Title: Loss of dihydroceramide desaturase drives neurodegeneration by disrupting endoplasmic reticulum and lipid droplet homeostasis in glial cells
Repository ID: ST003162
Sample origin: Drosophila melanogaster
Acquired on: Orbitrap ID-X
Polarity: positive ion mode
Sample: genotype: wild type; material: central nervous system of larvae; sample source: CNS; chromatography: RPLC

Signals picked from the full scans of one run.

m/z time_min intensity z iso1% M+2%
253.239 5.38 6.4e4 - - -
287.158 5.40 5.5e4 - - -
468.390 5.42 1.7e5 1 25 4
496.421 5.42 8.5e4 1 29 -
225.207 5.44 1.3e5 - - -
526.447 5.44 5.1e4 1 40 -
718.489 5.46 9.1e4 1 49 -
597.333 5.46 6.9e4 1 32 -
422.384 5.46 3.7e5 - - -
377.326 5.46 1.5e5 - - -
690.458 5.49 8.2e4 1 41 10
423.387 5.49 9.7e4 - - -
439.382 5.50 9.8e4 - - -
446.384 5.50 6.9e4 1 25 -
660.185 5.50 5.6e4 1 56 34
402.394 5.51 7.7e4 - - -
394.353 5.51 1.5e5 1 25 -
424.363 5.52 1.3e5 1 23 -
452.395 5.53 1.1e5 1 28 -
287.158 5.53 4.8e4 1 21 -
399.395 5.57 9.8e4 1 26 -
378.358 5.57 1.0e5 1 26 -
336.326 5.58 2.5e5 1 23 -
339.289 5.61 8.0e4 1 22 -
357.300 5.61 7.1e4 - - -
439.303 5.61 5.4e4 - - -
399.310 5.62 1.3e5 1 25 -
408.368 5.62 1.1e5 1 25 -
531.408 5.64 2.2e5 - - -
576.466 5.64 1.1e5 - - -
732.553 5.64 9.5e4 - - -
760.584 5.64 7.5e4 - - -
730.537 5.64 6.8e4 - - -
446.384 5.65 7.0e4 1 30 -
333.300 5.66 6.0e4 - - -
427.321 5.74 1.2e5 1 35 -
531.408 5.78 2.4e5 1 31 -
576.466 5.78 1.6e5 1 36 -
758.570 5.78 1.1e5 1 48 -
618.513 5.78 9.6e4 - - -
732.553 5.78 8.1e4 - - -
730.538 5.78 6.9e4 - - -
760.583 5.78 6.4e4 - - -
632.528 5.78 6.1e4 - - -
718.538 5.78 5.7e4 - - -
756.554 5.78 5.0e4 - - -
623.349 5.79 8.0e4 1 34 -
521.992 5.84 1.8e5 - - -
397.379 5.86 8.6e4 - - -
453.442 5.86 7.2e4 - - -
352.321 5.87 4.1e5 1 23 -
439.426 5.87 1.2e5 1 28 -
335.295 5.87 6.4e4 1 26 -
781.982 5.89 4.0e5 2 98 -
521.657 5.89 2.0e5 - - -
522.326 5.89 9.5e4 - - -
369.384 5.94 4.7e4 1 26 -
327.301 5.95 1.6e5 1 19 -
314.342 5.96 2.3e5 1 20 -
299.062 5.96 1.4e5 - - -
297.083 5.97 1.1e5 - - -
225.043 5.97 5.2e4 - - -
508.189 5.98 2.0e5 1 32 -
371.101 5.98 1.7e5 1 20 17
445.120 5.98 1.0e5 1 29 19
355.070 5.98 9.1e4 1 20 20
223.064 5.98 9.0e4 - - -
480.157 5.98 6.8e4 - - -
281.051 5.98 6.0e4 - - -
463.131 5.98 2.3e5 1 26 19
702.536 6.00 6.3e4 1 41 -
382.368 6.00 1.3e5 - - -
574.317 6.01 1.4e5 1 29 -
397.201 6.03 1.1e5 1 29 -
645.390 6.03 7.5e4 1 51 -
589.327 6.04 9.6e4 - - -
411.180 6.04 4.8e4 1 29 -
352.321 6.07 1.3e5 - - -
658.510 6.10 7.0e4 1 39 -
430.389 6.14 2.2e5 1 27 4
614.484 6.18 8.7e4 1 40 -
427.389 6.23 1.2e5 1 26 -
400.379 6.25 7.9e4 1 25 -
650.439 6.26 9.5e4 - - -
570.458 6.29 9.4e4 1 35 -
808.578 6.30 6.3e4 1 56 -
531.408 6.32 5.2e4 - - -
423.247 6.37 8.6e4 1 27 -
526.431 6.39 9.9e4 1 32 -
764.552 6.40 1.0e5 1 52 14
492.390 6.42 8.3e4 1 29 -
464.358 6.42 6.1e4 1 29 -
720.526 6.50 1.7e5 1 41 10
375.366 6.50 5.5e4 - - -
482.405 6.51 8.6e4 1 28 -
374.363 6.52 2.1e5 - - -
531.408 6.54 6.2e4 - - -
676.500 6.61 1.9e5 1 40 12
515.351 6.61 1.1e5 1 38 -
385.288 6.62 6.0e4 1 32 -
